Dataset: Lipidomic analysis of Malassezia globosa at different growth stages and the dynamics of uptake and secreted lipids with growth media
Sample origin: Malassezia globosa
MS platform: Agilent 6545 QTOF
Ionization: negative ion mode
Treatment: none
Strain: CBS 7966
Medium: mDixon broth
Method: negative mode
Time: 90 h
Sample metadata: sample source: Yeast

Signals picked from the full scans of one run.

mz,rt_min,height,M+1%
505.298,2.03,9.5e2,-
476.264,2.03,9.1e2,-
130.996,2.03,9.0e2,-
337.207,2.03,8.7e2,-
421.227,2.03,8.7e2,-
541.298,2.03,8.4e2,-
265.149,2.04,1.3e3,-
552.127,2.04,9.5e2,-
477.287,2.04,8.4e2,-
434.297,2.04,1.9e3,-
481.299,2.04,1.8e3,-
459.274,2.04,1.2e3,-
498.289,2.04,1.2e3,-
121.042,2.04,1.1e3,-
255.233,2.04,8.5e2,-
471.271,2.05,1.0e3,-
106.042,2.05,9.1e2,-
174.956,2.10,9.8e2,-
179.014,2.12,9.3e2,-
113.003,2.13,8.5e2,-
219.030,2.14,8.8e2,-
247.026,2.15,8.6e2,-
127.897,2.18,8.8e2,-
116.026,2.19,1.1e3,-
255.234,2.20,8.8e2,-
171.831,2.21,1.9e3,-
132.879,2.25,8.6e2,-
107.025,2.26,1.2e3,-
174.956,2.27,8.3e2,-
221.800,2.27,1.2e3,-
146.965,2.27,9.2e2,-
104.997,2.29,9.3e2,-
129.021,2.29,8.9e2,-
249.021,2.29,8.4e2,-
134.877,2.30,8.4e2,-
1055.867,2.31,1.4e3,-
284.269,2.35,1.0e3,-
157.015,2.36,1.3e3,-
1053.868,2.36,1.3e3,-
177.017,2.36,1.3e3,-
